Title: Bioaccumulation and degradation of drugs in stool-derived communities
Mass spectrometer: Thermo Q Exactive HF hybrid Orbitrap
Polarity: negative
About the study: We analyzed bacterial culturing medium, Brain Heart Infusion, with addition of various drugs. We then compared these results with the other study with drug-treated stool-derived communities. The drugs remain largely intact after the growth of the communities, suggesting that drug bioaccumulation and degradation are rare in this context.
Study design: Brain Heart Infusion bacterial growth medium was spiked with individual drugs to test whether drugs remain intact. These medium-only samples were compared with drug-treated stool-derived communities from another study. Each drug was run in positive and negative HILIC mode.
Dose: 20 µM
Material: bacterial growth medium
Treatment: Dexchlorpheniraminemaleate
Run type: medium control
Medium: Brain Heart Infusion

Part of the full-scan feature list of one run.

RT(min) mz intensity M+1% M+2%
0.54 157.067 1.6e5 - -
0.54 396.214 1.6e5 - -
0.54 289.156 1.5e5 - -
0.54 241.119 1.4e5 - -
0.54 302.140 1.3e5 - -
0.54 153.066 1.5e6 7 -
0.54 238.108 8.5e5 13 -
0.54 110.024 5.7e5 - -
0.54 214.072 3.7e5 - -
0.54 283.130 3.5e5 - -
0.54 97.065 2.2e5 - -
0.54 512.148 2.1e5 - -
0.54 253.119 1.8e5 - -
0.54 182.045 1.8e5 - -
0.54 113.008 1.5e5 - -
0.54 123.056 1.4e5 - -
0.55 129.019 9.5e5 - -
0.55 188.897 3.2e5 - -
0.55 329.234 3.0e5 - -
0.55 167.034 2.7e5 - -
0.55 358.166 2.2e5 - -
0.55 143.071 2.0e5 - -
0.55 190.894 1.8e5 - -
0.56 255.932 8.3e5 - -
0.56 220.947 7.9e5 - -
0.56 126.019 5.7e5 - -
0.56 173.081 4.9e5 - -
0.56 242.013 4.1e5 - -
0.56 285.182 3.7e5 - -
0.56 309.146 2.2e5 - -
0.56 245.093 1.7e5 - -
0.56 330.135 5.5e5 - -
0.56 114.657 3.2e5 - -
0.56 115.350 3.1e5 - -
0.56 241.156 2.0e5 - -
0.56 239.868 1.8e5 - -
0.56 309.125 1.7e5 - -
0.56 109.040 1.7e5 - -
0.56 211.942 1.6e5 - -
0.56 128.959 1.6e5 - -
0.56 182.990 1.4e5 - -
0.56 250.978 1.3e5 - -
0.56 241.865 1.3e5 - -
0.57 95.024 8.6e5 - -
0.57 250.108 3.6e5 - -
0.57 205.073 3.3e5 - -
0.57 275.140 3.0e5 - -
0.57 222.944 2.3e5 - -
0.58 153.030 4.9e5 - -
0.58 214.928 4.9e5 - -
0.58 185.043 3.5e5 - -
0.58 275.845 2.1e5 - -
0.58 437.291 1.5e5 - -
0.58 204.899 3.5e5 - -
0.58 277.842 2.0e5 - -
0.58 255.049 1.6e5 - -
0.59 114.982 6.9e5 - -
0.59 114.996 5.5e5 - -
0.59 216.980 3.7e5 - -
0.59 254.000 1.8e5 - -
0.59 284.934 1.5e5 - -
0.59 219.052 1.3e5 - -
0.60 129.055 1.5e6 - -
0.60 114.999 1.1e6 - -
0.60 123.019 1.9e5 - -
0.60 147.044 1.5e5 - -
0.60 207.051 2.8e5 - -
0.60 279.109 1.6e5 - -
0.61 218.085 1.1e6 - -
0.61 260.970 8.8e5 - -
0.61 229.033 8.3e5 - -
0.61 142.032 7.1e5 - -
0.61 159.066 4.3e5 - -
0.61 323.098 3.8e5 - -
0.61 115.011 3.5e5 - -
0.61 78.985 3.0e5 - -
0.61 199.072 3.0e5 - -
0.61 202.072 2.1e5 - -
0.61 421.162 2.0e5 - -
0.61 345.080 1.8e5 - -
0.61 274.093 1.7e5 - -
0.61 301.974 1.6e5 - -
0.61 333.028 1.6e5 - -
0.62 108.045 2.0e5 - -
0.62 244.029 1.9e5 - -
0.62 317.172 1.7e5 - -
0.62 184.043 1.5e5 - -
0.62 180.030 1.5e5 - -
0.62 377.018 1.5e5 - -
0.62 175.097 1.3e5 - -
0.62 382.199 1.2e6 18 -
0.62 305.114 1.2e6 20 -
0.62 186.023 8.0e5 - -
0.62 257.114 4.9e5 - -
0.62 220.098 4.5e5 21 -
0.62 202.965 4.2e5 - -
0.62 171.027 4.0e5 - -
0.62 182.009 2.4e5 - -
0.62 198.077 2.2e5 - -
0.62 249.153 2.0e5 - -
0.62 295.085 1.9e5 - -
0.62 216.124 1.8e5 - -
0.63 245.097 1.8e5 - -
0.63 339.156 1.5e5 - -
0.63 295.130 1.4e5 - -
0.64 125.024 4.1e5 - -
0.64 160.841 2.1e5 - -
0.64 451.293 2.0e5 - -
0.64 199.981 1.9e5 - -
0.64 241.029 1.8e5 - -
0.64 227.104 1.4e5 - -
0.64 85.029 1.4e5 - -
0.64 188.998 1.3e5 - -
0.65 257.151 8.9e5 - -
0.65 139.051 8.9e5 - -
0.65 271.167 4.9e5 26 -
0.65 228.033 3.9e5 - -
0.65 180.981 3.2e5 - -
0.65 303.156 3.0e5 - -
0.65 206.997 2.7e5 - -
0.65 445.195 2.6e5 - -
0.65 240.085 2.2e5 - -
0.65 318.028 2.2e5 - -
0.65 212.038 2.1e5 - -
0.65 231.919 2.1e5 - -
0.65 286.091 1.8e5 - -
0.65 283.166 1.7e5 - -
0.65 262.109 2.3e5 - -
0.65 257.075 1.9e5 - -
0.65 352.009 1.6e5 - -
0.65 191.855 1.6e5 - -
0.65 394.173 1.3e5 - -
0.65 111.957 1.3e5 - -
0.66 144.045 6.9e5 - -
0.66 235.093 2.9e5 - -
0.66 178.965 2.7e5 - -
0.66 139.039 1.7e5 - -
0.66 366.134 1.5e5 - -
0.67 320.146 1.3e6 12 -
0.67 334.162 4.9e5 - -
0.67 349.137 2.3e5 - -
0.67 394.141 1.9e5 - -
0.67 257.819 1.5e5 - -
0.67 258.154 1.4e5 - -
0.67 131.034 1.2e6 - -
0.67 195.935 5.2e5 - -
0.67 366.152 3.8e5 - -
0.67 411.131 3.3e5 35 -
0.67 263.850 2.7e5 - -
0.67 170.884 2.2e5 - -
0.67 334.126 1.8e5 - -
0.67 255.822 1.8e5 - -
0.67 404.105 1.8e5 - -
0.67 264.019 1.4e5 - -
0.67 322.105 1.4e5 - -
0.68 189.858 9.5e5 - -
0.68 145.050 8.2e5 - -
0.68 243.899 6.9e5 - -
0.68 168.886 6.9e5 - -
0.68 290.869 5.4e5 - -
0.68 224.909 4.4e5 - -
0.68 121.076 2.9e5 - -
0.68 141.867 1.8e5 - -
0.68 163.928 1.5e5 - -
0.69 102.985 6.5e5 - -
0.69 207.918 4.4e5 - -
0.69 212.884 4.3e5 - -
0.69 204.070 2.5e5 - -
0.69 292.896 1.7e5 - -
0.69 167.931 1.7e5 - -
0.69 213.916 1.7e5 - -
0.70 248.922 1.1e6 - -
0.70 114.055 9.3e5 8 -
0.70 141.055 2.0e5 - -
0.70 112.971 1.5e5 - -
0.70 431.215 1.3e5 - -
0.70 124.040 1.2e6 7 -
0.70 149.027 9.6e5 - -
0.70 112.953 6.6e5 - -
0.70 245.895 3.5e5 - -
0.70 162.939 2.6e5 - -
0.70 195.953 2.5e5 - -
0.70 122.893 2.4e5 - -
0.70 240.902 2.2e5 - -
0.70 126.055 1.9e5 - -
0.70 208.856 1.9e5 - -
0.70 215.880 1.7e5 - -
0.70 293.097 1.7e5 - -
0.70 368.146 1.6e5 - -
0.70 315.099 1.3e5 - -
0.71 195.906 1.4e6 - -
0.71 239.904 9.0e5 - -
0.71 264.088 5.0e5 16 -
0.71 320.110 4.5e5 - -
0.71 337.993 3.9e5 - -
0.71 221.078 3.3e5 - -
0.71 103.919 2.7e5 - -
0.71 349.116 2.4e5 - -
0.71 186.897 2.2e5 - -
0.71 184.007 2.1e5 - -
0.71 172.007 1.8e5 - -
0.71 140.071 1.6e5 - -
0.71 272.076 1.6e5 - -
0.71 140.017 1.5e5 - -
0.71 364.173 1.4e5 - -
0.71 482.226 1.3e5 - -
0.72 239.067 1.2e6 11 -
0.72 232.028 4.0e5 - -
0.72 351.918 2.0e5 - -
0.72 253.047 1.3e5 - -
0.72 82.953 1.1e6 - -
0.72 190.050 6.7e5 - -
0.72 272.093 3.4e5 - -
0.72 388.136 2.3e5 - -
0.72 227.140 2.0e5 - -
0.72 171.946 2.0e5 - -
0.72 290.009 1.9e5 - -
0.72 243.060 1.8e5 - -
0.72 63.992 1.6e5 - -
0.72 174.001 1.4e5 - -
0.72 349.902 1.3e5 - -
0.73 187.042 1.3e6 - -
0.73 265.104 9.7e5 7 -
0.73 128.017 7.1e5 - -
0.73 168.041 4.7e5 - -
0.73 269.078 3.7e5 - -
0.73 153.019 3.7e5 - -
0.73 255.062 2.3e5 - -
0.73 102.055 2.0e5 - -
0.73 256.065 2.0e5 - -
0.73 299.088 1.6e5 - -
0.73 417.199 1.4e5 - -
0.73 100.076 1.4e5 - -
0.73 222.830 1.3e5 - -
0.73 207.062 1.3e5 - -
0.74 188.949 9.6e5 - -
0.74 375.189 7.0e5 - -
0.74 175.061 6.8e5 - -
0.74 157.011 4.9e5 - -
0.74 306.131 4.6e5 - -
0.74 216.056 4.2e5 - -
0.74 209.066 4.2e5 - -
0.74 320.074 3.4e5 - -
0.74 186.045 3.1e5 - -
0.74 405.199 2.9e5 - -
0.74 112.040 2.7e5 - -
0.74 278.068 2.6e5 - -
0.74 144.959 2.1e5 - -
0.74 362.157 1.8e5 - -
0.74 197.093 1.6e5 - -
0.74 232.975 1.5e5 - -
0.74 299.016 1.4e5 - -
0.74 171.007 1.3e5 - -
0.74 354.131 1.3e5 - -
0.75 362.993 2.8e5 - -
0.75 179.001 2.1e5 - -
0.75 352.118 1.5e5 - -
0.75 343.126 1.4e5 - -
0.75 305.216 1.3e5 - -
0.75 119.034 1.3e6 - -
0.75 218.013 1.1e6 - -
0.75 268.060 4.2e5 - -
0.75 246.078 3.8e5 - -
0.75 292.115 3.3e5 - -
0.75 170.045 2.2e5 - -
0.75 368.219 1.7e5 - -
0.75 289.121 1.4e5 - -
0.76 175.097 5.2e5 - -
0.76 184.097 3.8e5 - -
0.76 277.184 2.8e5 - -
0.76 291.200 2.4e5 - -
0.76 242.093 1.9e5 - -
0.76 342.172 1.6e5 - -
0.76 343.924 1.3e5 - -
0.77 94.994 1.1e6 - -
0.77 250.072 7.6e5 - -
0.77 125.035 5.2e5 - -
0.77 246.067 5.0e5 - -
0.77 303.125 4.1e5 - -
0.77 155.011 3.8e5 - -
0.77 243.099 3.7e5 - -
0.77 127.000 3.2e5 - -
0.77 332.125 2.7e5 - -
0.77 152.035 2.6e5 - -
0.77 286.120 2.6e5 - -
0.77 280.130 2.2e5 - -
0.77 190.017 2.2e5 - -
0.77 249.098 2.0e5 - -
0.77 154.050 1.9e5 - -
0.77 297.145 1.6e5 - -
0.77 145.031 1.5e5 - -
0.77 83.013 1.4e5 - -
0.77 163.039 1.4e6 11 -
0.77 115.039 9.2e5 - -
0.77 180.066 9.1e5 - -
0.77 527.252 6.0e5 30 -
0.77 208.061 3.4e5 - -
0.77 317.078 1.5e5 - -
0.77 134.864 1.3e5 - -
0.78 245.093 6.0e5 16 -
0.78 147.026 2.6e5 - -
0.78 289.141 1.9e5 - -
0.78 385.188 1.7e5 - -
0.79 253.002 1.3e6 7 -
0.79 87.044 1.0e6 - -
0.79 250.108 1.0e6 - -
0.79 216.930 3.9e5 - -
0.79 411.103 3.8e5 - -
0.79 386.198 2.1e5 - -
0.79 230.960 1.9e5 - -
0.79 91.054 1.8e5 - -
0.79 213.124 1.5e5 - -
0.79 259.130 1.4e5 - -
0.79 290.034 3.8e5 - -
0.79 138.055 3.6e5 - -
0.79 173.056 3.0e5 - -
0.79 303.084 2.8e5 - -
0.79 162.839 1.8e5 - -
0.79 213.022 1.8e5 - -
0.79 371.183 1.5e5 - -
0.79 434.198 1.4e5 - -
0.79 214.108 1.3e5 - -
0.80 237.041 3.5e5 - -
0.80 240.088 1.7e5 - -
0.80 221.012 1.6e5 - -
0.80 315.156 1.6e5 - -
0.80 181.069 1.4e5 - -
0.80 193.035 1.4e5 - -
0.81 376.156 9.3e5 25 -
0.81 153.041 6.5e5 - -
0.81 232.119 6.1e5 - -
0.81 251.070 5.3e5 - -
0.81 358.168 3.2e5 - -
0.81 366.166 2.8e5 - -
0.81 317.125 2.5e5 - -
0.81 441.168 2.5e5 - -
0.81 169.017 2.3e5 - -
0.81 229.083 2.1e5 - -
0.81 345.135 1.5e5 - -
0.81 345.921 1.3e5 - -
0.81 389.154 8.9e5 21 -
0.81 219.059 5.8e5 - -
0.81 201.088 5.7e5 - -
0.81 255.135 5.7e5 - -
0.81 362.141 5.1e5 31 -
0.81 156.030 3.4e5 - -
0.81 297.075 3.4e5 - -
0.81 496.283 3.2e5 - -
0.81 184.080 3.2e5 - -
0.81 467.097 2.9e5 - -
0.81 195.077 2.7e5 - -
0.81 184.078 2.2e5 - -
0.81 370.016 2.1e5 - -
0.81 285.182 2.1e5 - -
0.81 427.225 2.1e5 - -
0.81 227.089 2.0e5 - -
0.81 221.056 2.0e5 - -
0.81 354.081 1.9e5 - -
0.81 302.144 1.7e5 - -
0.81 376.064 1.6e5 - -
0.81 272.114 1.3e5 - -
0.81 193.053 1.3e5 - -
0.82 309.101 9.0e5 16 -
0.82 329.013 6.4e5 - -
0.82 328.157 4.5e5 - -
0.82 197.056 3.6e5 - -
0.82 233.012 3.2e5 - -
0.82 324.010 2.9e5 - -
0.82 283.007 2.6e5 - -
0.82 420.182 2.5e5 - -
0.82 260.077 2.4e5 - -
0.82 372.183 2.2e5 - -
0.82 157.050 1.9e5 - -
0.82 245.049 1.8e5 - -
0.82 94.029 1.6e5 - -
0.82 331.022 1.5e5 - -
0.82 439.224 1.3e5 - -
0.83 84.950 9.7e5 - -
0.83 374.144 9.1e5 18 -
0.83 243.135 8.3e5 19 -
0.83 331.156 7.2e5 - -
0.83 295.109 6.4e5 14 -
0.83 357.167 3.6e5 - -
0.83 232.028 3.1e5 - -
0.83 509.209 2.3e5 - -
0.83 439.257 2.3e5 - -
0.83 132.867 2.2e5 - -
0.83 491.252 2.1e5 - -
0.83 316.119 1.8e5 - -
0.83 187.061 1.8e5 - -
0.83 267.044 1.7e5 - -
0.83 179.038 1.6e5 - -
0.83 244.029 1.6e5 - -
0.83 281.114 1.5e5 - -
0.83 208.010 1.5e5 - -
0.83 311.125 1.5e5 - -
0.84 229.119 1.3e6 12 -
0.84 480.172 1.1e6 20 -
0.84 301.141 9.5e5 - -
0.84 151.006 9.2e5 - -
